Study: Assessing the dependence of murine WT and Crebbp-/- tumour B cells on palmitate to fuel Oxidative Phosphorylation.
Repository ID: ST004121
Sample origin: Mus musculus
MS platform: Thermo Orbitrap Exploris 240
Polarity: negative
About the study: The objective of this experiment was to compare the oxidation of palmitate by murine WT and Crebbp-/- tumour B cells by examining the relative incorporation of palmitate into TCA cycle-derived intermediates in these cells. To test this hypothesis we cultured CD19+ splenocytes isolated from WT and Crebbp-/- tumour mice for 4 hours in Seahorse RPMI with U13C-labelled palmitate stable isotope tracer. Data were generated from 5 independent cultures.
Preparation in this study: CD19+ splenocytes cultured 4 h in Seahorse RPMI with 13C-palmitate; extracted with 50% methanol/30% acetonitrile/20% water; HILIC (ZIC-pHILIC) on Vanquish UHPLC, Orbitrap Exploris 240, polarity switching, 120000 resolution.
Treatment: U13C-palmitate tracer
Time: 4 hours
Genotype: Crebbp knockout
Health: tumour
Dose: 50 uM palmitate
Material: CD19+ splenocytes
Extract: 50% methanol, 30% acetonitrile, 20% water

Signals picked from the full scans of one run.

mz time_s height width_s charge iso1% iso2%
358.304 85 3.0e5 16 - - -
233.155 85 2.4e5 14 - - -
716.613 85 2.0e5 11 - - -
660.550 85 2.0e5 11 - - -
882.609 85 2.0e5 17 - - -
145.051 85 1.9e5 11 - - -
751.460 85 1.8e5 9 - - -
837.628 85 1.7e5 19 - - -
809.598 85 1.5e5 19 - - -
895.589 85 1.4e5 19 - - -
167.108 85 1.3e5 10 - - -
779.614 85 1.0e5 13 - - -
73.030 86 5.5e5 75 - - -
256.227 86 2.6e5 10 - - -
826.663 86 2.6e5 18 - - -
390.286 86 2.5e5 10 - - -
810.609 86 2.4e5 17 - - -
199.134 86 1.3e5 11 - - -
673.481 86 1.2e5 15 - - -
283.198 86 1.2e5 14 - - -
688.492 86 1.1e5 16 - - -
437.287 86 1.0e5 8 - - -
221.155 86 8.6e4 10 - - -
301.024 86 8.2e4 6 - - -
88.061 86 7.8e4 14 - - -
480.310 87 6.9e5 10 1 30 -
794.555 87 4.7e5 19 1 48 -
666.536 87 4.3e5 15 - - -
255.176 87 2.2e5 15 - - -
766.522 87 2.0e5 16 - - -
524.278 87 2.0e5 9 - - -
367.243 87 1.7e5 13 - - -
669.539 87 1.6e5 11 - - -
366.250 87 1.5e5 11 - - -
481.247 87 1.3e5 7 - - -
189.140 87 1.2e5 11 - - -
871.654 87 1.1e5 13 - - -
833.609 87 1.1e5 14 - - -
239.096 87 1.1e5 9 - - -
873.603 87 1.1e5 17 - - -
390.294 87 1.0e5 7 - - -
77.285 87 1.0e5 14 - - -
146.025 87 8.1e4 197 - - -
763.560 88 7.3e5 15 1 47 23
166.040 88 2.9e5 8 - - -
253.217 88 2.8e5 28 - - -
149.010 88 2.2e5 9 - - -
478.294 88 2.1e5 8 - - -
372.275 88 2.0e5 12 - - -
779.492 88 2.0e5 10 - - -
540.331 88 1.8e5 8 - - -
396.278 88 1.6e5 6 - - -
831.594 88 1.3e5 6 - - -
255.178 88 1.2e5 7 - - -
462.299 88 1.2e5 6 - - -
500.278 88 1.1e5 4 - - -
223.134 88 9.4e4 11 - - -
249.080 88 9.3e4 5 - - -
522.356 88 8.2e4 6 - - -
463.283 88 7.3e4 10 - - -
452.278 89 6.1e5 9 1 24 -
436.283 89 4.4e5 10 - - -
438.299 89 2.9e5 9 - - -
208.098 89 1.5e5 14 - - -
832.608 89 1.3e5 15 - - -
795.668 89 1.2e5 16 - - -
387.025 89 1.2e5 7 - - -
461.160 89 9.5e4 7 - - -
225.080 89 9.4e4 9 - - -
468.332 89 9.2e4 7 - - -
183.102 89 8.0e4 14 - - -
196.025 89 7.3e4 6 - - -
570.341 90 5.7e5 9 1 38 -
381.203 90 5.4e5 9 - - -
437.267 90 4.8e5 9 1 30 -
284.263 90 3.5e5 5 - - -
464.314 90 3.5e5 11 1 37 -
542.346 90 3.2e5 8 1 38 -
143.108 90 2.7e5 8 - - -
185.118 90 2.1e5 8 - - -
435.252 90 2.1e5 8 - - -
328.156 90 2.0e5 17 - - -
307.166 90 1.4e5 22 - - -
476.382 90 1.2e5 8 - - -
580.326 90 9.9e4 6 - - -
604.325 90 9.9e4 6 - - -
270.025 90 8.6e4 5 - - -
356.280 90 8.2e4 6 - - -
226.987 90 8.2e4 30 - - -
460.328 91 2.4e5 9 - - -
572.379 91 1.9e5 9 - - -
129.092 91 1.6e5 20 - - -
778.579 91 1.5e5 7 - - -
494.325 91 1.3e5 7 - - -
127.040 91 8.9e4 7 - - -
177.092 91 7.9e4 6 - - -
386.182 92 2.3e5 19 - - -
482.756 92 1.1e5 7 - - -
239.112 92 1.1e5 6 - - -
167.066 92 8.6e4 34 - - -
155.108 92 8.2e4 15 - - -
283.256 93 6.3e5 3 - - -
91.022 93 5.5e5 5 - - -
542.310 93 1.8e5 7 - - -
141.092 93 1.2e5 9 - - -
528.295 93 8.2e4 4 - - -
181.087 93 7.8e4 7 - - -
92.035 93 7.0e4 28 - - -
341.281 94 2.6e5 4 - - -
105.038 94 1.6e5 23 - - -
239.093 94 1.1e5 9 - - -
403.020 94 1.1e5 5 - - -
297.134 94 3.8e5 6 - - -
241.144 94 3.7e5 4 - - -
226.109 94 3.6e5 5 - - -
115.076 94 3.5e5 5 - - -
296.114 94 3.3e5 6 - - -
157.087 94 2.8e5 4 - - -
199.098 94 2.4e5 11 - - -
187.097 94 2.1e5 6 - - -
213.077 94 1.9e5 6 - - -
224.093 94 1.7e5 5 - - -
210.992 94 1.4e5 11 - - -
241.072 94 1.3e5 7 - - -
127.076 94 1.3e5 18 - - -
257.103 94 1.2e5 8 - - -
227.129 94 1.2e5 14 - - -
169.087 94 1.1e5 14 - - -
143.071 94 1.1e5 12 - - -
225.077 94 1.1e5 6 - - -
198.077 94 1.1e5 10 - - -
243.124 94 1.0e5 6 - - -
285.134 94 1.0e5 4 - - -
201.113 94 1.0e5 13 - - -
254.103 94 9.9e4 10 - - -
213.113 94 9.8e4 6 - - -
211.098 94 9.7e4 6 - - -
197.082 94 8.9e4 15 - - -
241.108 94 7.8e4 4 - - -
223.061 94 7.4e4 9 - - -
277.108 94 6.7e4 6 - - -
541.391 95 4.8e5 5 - - -
101.061 95 3.7e5 5 - - -
171.066 95 3.6e5 13 - - -
87.045 95 3.2e5 12 - - -
311.114 95 2.8e5 7 - - -
227.093 95 2.6e5 14 - - -
215.092 95 2.6e5 15 - - -
209.046 95 2.5e5 6 - - -
157.051 95 2.3e5 20 - - -
199.061 95 1.8e5 6 - - -
173.046 95 1.7e5 16 - - -
156.067 95 1.7e5 7 - - -
185.046 95 1.6e5 12 - - -
170.082 95 1.5e5 5 - - -
188.093 95 1.4e5 12 - - -
269.103 95 1.3e5 13 - - -
140.096 95 1.3e5 4 - - -
313.129 95 1.2e5 3 - - -
181.062 95 1.2e5 7 - - -
312.145 95 1.2e5 7 - - -
242.103 95 1.2e5 13 - - -
240.124 95 1.1e5 6 - - -
245.103 95 9.0e4 4 - - -
326.125 95 8.4e4 6 - - -
471.313 95 7.8e4 8 - - -
255.088 95 6.4e4 7 - - -
282.135 95 6.3e4 6 - - -
141.056 95 5.5e4 10 - - -
201.077 96 2.5e5 14 - - -
389.154 96 2.1e5 5 - - -
165.058 96 1.4e5 10 - - -
147.030 96 1.3e5 17 - - -
167.053 96 8.3e4 9 - - -
522.201 96 6.9e4 6 - - -
324.145 96 6.4e4 6 - - -
175.061 96 6.2e4 16 - - -
394.170 97 4.0e5 12 1 18 -
243.087 97 2.3e5 15 - - -
215.056 97 2.2e5 17 - - -
205.064 97 2.1e5 10 - - -
229.072 97 1.4e5 17 - - -
282.098 97 1.3e5 6 - - -
136.991 97 9.1e4 29 - - -
329.124 97 8.7e4 14 - - -
113.061 97 7.7e4 21 - - -
402.193 97 7.0e4 5 - - -
184.062 98 3.8e5 18 - - -
140.072 98 3.1e5 18 - - -
244.119 98 2.9e5 11 1 20 -
119.035 98 8.6e4 16 - - -
174.077 98 7.5e4 15 - - -
605.258 98 5.5e4 21 - - -
519.202 98 5.2e4 9 - - -
83.014 98 4.0e4 42 - - -
139.007 99 2.8e5 35 - - -
187.061 99 2.3e5 15 - - -
91.040 99 2.0e5 52 - - -
207.066 99 1.5e5 10 - - -
209.091 99 6.4e4 10 - - -
